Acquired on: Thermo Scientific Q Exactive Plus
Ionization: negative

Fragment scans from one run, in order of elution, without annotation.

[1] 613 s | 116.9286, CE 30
50.0293,100 / 55.9537,93

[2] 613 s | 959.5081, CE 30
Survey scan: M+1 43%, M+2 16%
207.9204,69 / 229.7736,67 / 483.7492,89 / 772.2188,100 / 821.4783,72
869.4147,70

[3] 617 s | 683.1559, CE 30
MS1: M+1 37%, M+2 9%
163.0041,9 / 301.0354,25 / 313.0353,100 / 314.0400,6 / 392.9919,43
435.1294,4 / 603.1993,10 / 683.1554,57

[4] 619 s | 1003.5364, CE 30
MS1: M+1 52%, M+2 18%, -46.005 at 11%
77.8078,75 / 89.6290,100 / 211.4193,81 / 519.7150,96

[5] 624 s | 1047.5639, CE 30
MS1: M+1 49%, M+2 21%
129.0481,79 / 223.2586,100 / 303.6902,78 / 740.0663,88

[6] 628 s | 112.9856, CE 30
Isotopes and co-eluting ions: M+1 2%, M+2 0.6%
70.4185,81 / 90.5127,100

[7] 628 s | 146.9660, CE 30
61.9883,100 / 87.9252,6 / 102.9486,14 / 123.9465,4

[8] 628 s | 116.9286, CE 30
54.3999,75 / 65.5377,96 / 97.4410,94 / 102.2414,94 / 104.5780,93
105.4098,100

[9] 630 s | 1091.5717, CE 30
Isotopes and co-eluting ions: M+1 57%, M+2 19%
350.9857,80 / 443.3824,98 / 532.1707,98 / 722.3726,100

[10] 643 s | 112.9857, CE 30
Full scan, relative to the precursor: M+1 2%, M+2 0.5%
51.8665,26 / 53.9141,25 / 55.3644,23 / 56.5064,28 / 68.2592,100
80.1620,24 / 82.8587,25 / 89.0582,24 / 97.4386,91 / 98.6013,26
103.7682,27 / 107.2403,27

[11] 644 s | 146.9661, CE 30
61.9884,100 / 87.9254,5 / 102.9486,15 / 123.9462,4

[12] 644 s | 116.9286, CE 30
54.3644,94 / 64.3304,100

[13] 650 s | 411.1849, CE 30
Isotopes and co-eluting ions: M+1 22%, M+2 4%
96.9600,35 / 411.1849,100

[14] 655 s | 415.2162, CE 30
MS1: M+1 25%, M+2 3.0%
96.9599,23 / 415.2159,100

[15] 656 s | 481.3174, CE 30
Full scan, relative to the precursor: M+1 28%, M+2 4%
96.9603,33 / 228.9702,19 / 242.9366,19 / 481.3129,100

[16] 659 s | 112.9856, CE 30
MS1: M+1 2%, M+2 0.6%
53.6413,100 / 60.8268,93 / 66.0755,83 / 69.0378,89 / 69.4702,95
77.9865,99

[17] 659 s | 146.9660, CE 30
61.9884,100 / 87.9251,5 / 102.9487,13

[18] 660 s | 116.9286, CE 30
55.9110,94 / 58.9447,86 / 59.9645,90 / 114.9747,100

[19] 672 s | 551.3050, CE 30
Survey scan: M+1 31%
96.9599,4 / 98.0480,1 / 159.0348,1 / 215.2503,1 / 328.9887,1
333.9667,1 / 417.2037,1 / 463.2160,4 / 479.2125,2 / 496.3924,1
551.3054,100

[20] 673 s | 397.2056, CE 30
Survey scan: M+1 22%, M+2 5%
67.9412,3 / 96.9600,65 / 397.2062,100

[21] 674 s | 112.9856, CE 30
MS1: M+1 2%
69.9608,97 / 71.0832,100 / 103.8773,97

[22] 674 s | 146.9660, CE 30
61.9883,100 / 87.9252,6 / 102.9486,18

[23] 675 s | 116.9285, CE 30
85.2603,100

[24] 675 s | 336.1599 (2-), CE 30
59.0139,2 / 70.6254,2 / 71.0137,3 / 75.0086,12 / 82.8991,2
85.0293,6 / 87.0086,3 / 96.9600,24 / 97.1517,2 / 112.0164,7
113.0242,4 / 174.7246,2 / 176.3287,2 / 336.1599,100 / 463.2884,3
479.2842,7 / 497.2965,10 / 530.6148,2

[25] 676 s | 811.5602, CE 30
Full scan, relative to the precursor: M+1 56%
405.2643,100 / 406.2678,16

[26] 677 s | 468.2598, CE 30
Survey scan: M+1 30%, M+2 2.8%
61.9884,100 / 68.0563,4 / 96.9600,10

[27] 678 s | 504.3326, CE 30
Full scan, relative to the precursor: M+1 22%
61.9884,7 / 96.9694,14 / 116.0721,10 / 119.1151,4 / 233.1972,4
360.3317,4 / 396.7755,4 / 461.1997,43 / 475.1763,5 / 504.3337,100

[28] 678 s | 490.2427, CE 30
61.9883,95 / 84.0090,100 / 120.0123,4 / 405.2636,6 / 490.2411,98

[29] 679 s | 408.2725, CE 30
68.1016,47 / 69.0346,50 / 344.2679,42 / 346.2831,86 / 360.2606,49
362.2784,100 / 364.2936,29 / 372.2611,28 / 382.3045,36

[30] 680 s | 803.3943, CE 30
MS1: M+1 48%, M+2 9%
68.0477,5 / 68.0510,40 / 95.1180,5 / 97.0162,6 / 121.0295,26
136.8433,5 / 153.0611,6 / 168.8338,5 / 313.0732,22 / 317.2129,15
380.8239,6 / 401.0876,45 / 402.0912,7 / 479.2662,13 / 641.3149,9
803.3945,100

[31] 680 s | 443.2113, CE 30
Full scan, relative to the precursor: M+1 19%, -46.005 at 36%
50.9247,1 / 89.8678,1 / 96.9600,6 / 107.1392,1 / 402.2849,1
407.2810,4 / 443.2104,100

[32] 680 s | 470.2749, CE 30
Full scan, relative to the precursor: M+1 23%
61.9884,100 / 67.9847,5 / 67.9887,12 / 96.9600,20 / 121.0294,24
122.0328,10 / 314.0756,16 / 402.0906,30

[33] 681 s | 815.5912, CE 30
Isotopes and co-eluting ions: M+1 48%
407.2797,100 / 408.2834,16

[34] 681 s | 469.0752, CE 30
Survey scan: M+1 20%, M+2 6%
61.9883,23 / 68.0052,10 / 96.9599,42 / 121.0293,100 / 225.0551,9
313.0715,52 / 357.0611,14 / 379.0445,5 / 401.0872,95 / 402.0904,6
423.2738,7 / 469.0800,13

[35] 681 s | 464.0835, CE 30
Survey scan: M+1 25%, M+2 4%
61.9883,100 / 67.9443,5 / 67.9481,21 / 96.9599,7 / 253.1343,5
376.2049,4 / 401.0867,5 / 420.1921,8

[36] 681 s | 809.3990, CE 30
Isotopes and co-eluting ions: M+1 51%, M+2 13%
64.0226,5 / 70.9417,6 / 94.1141,5 / 121.0295,53 / 179.2087,6
225.2331,6 / 258.2804,6 / 313.0710,36 / 357.0597,7 / 401.0881,100
402.0898,15 / 405.2636,37 / 725.1561,7 / 770.3477,6 / 772.6379,9

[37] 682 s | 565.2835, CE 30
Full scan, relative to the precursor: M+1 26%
75.0562,1 / 99.0599,1 / 170.0635,1 / 193.1508,1 / 234.1007,2
426.9684,1 / 441.0299,1 / 565.2840,100

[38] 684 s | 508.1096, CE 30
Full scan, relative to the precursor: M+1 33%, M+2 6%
61.9884,100

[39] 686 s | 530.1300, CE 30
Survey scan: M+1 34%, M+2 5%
61.9883,19 / 68.0478,47 / 81.0644,7 / 84.0090,100 / 85.9517,6
96.9600,22 / 240.9054,9 / 260.8036,7 / 283.2198,7 / 373.1930,7
410.9430,7 / 439.8546,8 / 445.2567,8 / 460.7301,6

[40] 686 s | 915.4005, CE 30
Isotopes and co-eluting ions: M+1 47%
96.9599,45 / 469.2259,100 / 470.2284,15

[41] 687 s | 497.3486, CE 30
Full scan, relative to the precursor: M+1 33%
97.0353,9 / 255.3066,10 / 300.8813,10 / 497.3526,100

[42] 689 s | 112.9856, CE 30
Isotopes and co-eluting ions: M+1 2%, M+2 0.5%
57.5364,95 / 70.8860,96 / 71.9345,93 / 82.9818,93 / 89.2234,100

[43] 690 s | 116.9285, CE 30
59.2568,93 / 63.4261,93 / 64.0062,96 / 64.2760,85 / 67.2912,84
71.2837,100 / 73.6055,89 / 78.6738,79

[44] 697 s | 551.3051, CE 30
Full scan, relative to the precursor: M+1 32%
67.9811,7 / 79.9575,1 / 96.9600,3 / 120.0125,1 / 126.9672,1
343.8744,1 / 487.1310,1 / 551.3069,100

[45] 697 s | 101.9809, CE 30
50.5174,86 / 58.9829,89 / 72.7449,100 / 84.4419,98

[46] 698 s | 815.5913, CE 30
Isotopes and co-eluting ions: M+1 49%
407.2801,100 / 408.2833,14

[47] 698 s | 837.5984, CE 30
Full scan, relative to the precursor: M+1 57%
93.0653,5 / 407.2800,77 / 408.2837,13 / 837.5977,100

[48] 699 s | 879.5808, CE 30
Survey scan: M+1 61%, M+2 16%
96.9600,10 / 471.2422,100 / 472.2455,15

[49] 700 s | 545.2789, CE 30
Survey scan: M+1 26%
60.0002,1 / 96.9598,8 / 115.1207,1 / 124.0989,1 / 171.0931,1
191.9686,1 / 284.9454,1 / 387.1289,1 / 468.1345,1 / 502.2365,1
545.2785,100

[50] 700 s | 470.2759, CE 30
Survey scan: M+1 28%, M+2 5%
61.9884,58 / 67.9901,5 / 96.9600,100

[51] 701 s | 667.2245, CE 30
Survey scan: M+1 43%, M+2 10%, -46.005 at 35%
121.0294,100 / 128.0356,57 / 321.8554,39

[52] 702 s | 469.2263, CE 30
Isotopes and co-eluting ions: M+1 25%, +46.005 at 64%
61.9884,14 / 96.9600,62 / 469.2263,100

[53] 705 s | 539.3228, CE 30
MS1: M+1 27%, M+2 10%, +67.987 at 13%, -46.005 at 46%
58.0293,4 / 59.9271,6 / 64.9812,5 / 79.9570,12 / 82.8801,4
96.9603,9 / 218.2284,4 / 229.0176,4 / 407.2784,13 / 539.3293,100

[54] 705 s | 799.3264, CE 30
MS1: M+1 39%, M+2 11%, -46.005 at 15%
68.0067,100 / 121.0292,42 / 122.0327,23 / 289.9869,12 / 315.3594,13
364.6584,14 / 393.2669,16 / 546.7142,16 / 560.0894,14 / 772.7293,18

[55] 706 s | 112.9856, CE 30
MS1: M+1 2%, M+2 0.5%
54.3268,82 / 70.6285,100 / 70.6326,82 / 73.8913,69 / 76.8341,72

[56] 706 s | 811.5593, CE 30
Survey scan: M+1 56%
405.2644,100 / 406.2675,15

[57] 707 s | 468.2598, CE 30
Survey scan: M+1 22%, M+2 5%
61.9883,100

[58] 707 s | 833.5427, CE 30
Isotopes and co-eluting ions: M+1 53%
67.9246,5 / 405.2642,83 / 406.2672,14 / 427.2126,34 / 428.2163,6
833.5421,100

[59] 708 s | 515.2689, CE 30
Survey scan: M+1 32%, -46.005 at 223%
59.0139,3 / 79.9576,4 / 96.9600,35 / 98.9558,2 / 255.1562,2
465.1795,2 / 515.2726,100

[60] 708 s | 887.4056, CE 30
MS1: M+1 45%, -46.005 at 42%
89.0242,15 / 121.0291,16 / 142.9892,11 / 360.2527,11 / 405.2681,19
422.1649,13 / 481.3169,100 / 814.5091,12 / 861.6364,13

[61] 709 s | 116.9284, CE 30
54.8428,13 / 67.9037,100 / 83.7229,12 / 97.4366,27 / 97.4429,28
110.7424,13

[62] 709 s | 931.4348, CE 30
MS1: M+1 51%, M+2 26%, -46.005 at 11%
209.2437,46 / 221.1793,57 / 444.8138,47 / 524.3420,100

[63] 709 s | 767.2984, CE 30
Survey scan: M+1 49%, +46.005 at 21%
121.0294,100 / 122.0326,4 / 209.0458,17 / 225.0556,4 / 253.0722,5
297.0991,5 / 313.0712,13 / 401.0881,6 / 665.2437,6 / 709.2708,7
767.2991,26

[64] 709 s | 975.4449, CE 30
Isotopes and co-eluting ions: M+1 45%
82.0485,32 / 147.9954,34 / 249.9102,35 / 268.9854,34 / 277.3233,36
466.9571,40 / 552.4489,36 / 570.3436,100 / 645.4039,37 / 789.7134,46
859.0990,40

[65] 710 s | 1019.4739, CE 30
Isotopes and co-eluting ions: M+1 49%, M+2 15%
246.2572,78 / 362.2247,100 / 392.4039,94

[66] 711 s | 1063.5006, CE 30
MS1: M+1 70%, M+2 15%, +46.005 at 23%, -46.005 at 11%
88.0982,59 / 121.0291,100 / 490.2289,73 / 726.7328,74

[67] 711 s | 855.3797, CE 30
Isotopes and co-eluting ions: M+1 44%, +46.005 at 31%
121.0294,100 / 122.0332,5 / 165.0184,4 / 209.0458,18 / 313.0716,10
401.0875,8 / 405.2642,12 / 473.1983,4 / 652.7469,4 / 753.3184,6
855.3804,38

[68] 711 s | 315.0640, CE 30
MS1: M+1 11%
67.9640,11 / 67.9680,16 / 131.0302,18 / 147.0255,8 / 151.0364,65
155.0143,4 / 165.0360,6 / 171.0432,8 / 175.0200,59 / 191.0499,5
195.0262,100 / 196.0301,4 / 215.0326,91 / 235.0388,85 / 255.0448,47
275.0517,52 / 295.0609,5 / 315.0645,12

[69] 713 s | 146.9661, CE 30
61.9884,100 / 87.9252,9 / 102.9487,20 / 123.9464,4

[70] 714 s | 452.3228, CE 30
362.2899,5 / 405.2650,5 / 406.2678,100 / 407.2787,31 / 425.2884,6
452.3226,5

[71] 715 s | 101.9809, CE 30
51.5394,16 / 67.8114,100 / 67.8153,37 / 97.4414,72

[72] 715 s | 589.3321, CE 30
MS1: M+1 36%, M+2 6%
120.0124,100 / 134.0280,5 / 446.2370,15

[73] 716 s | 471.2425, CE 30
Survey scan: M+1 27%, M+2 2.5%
96.9600,40 / 471.2419,100

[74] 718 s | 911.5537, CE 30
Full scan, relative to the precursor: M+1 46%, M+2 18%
71.0136,13 / 75.0087,15 / 85.0295,12 / 87.0087,10 / 89.0243,10
113.0243,11 / 131.0345,9 / 227.9434,9 / 273.7122,10 / 883.5734,11
911.5532,100
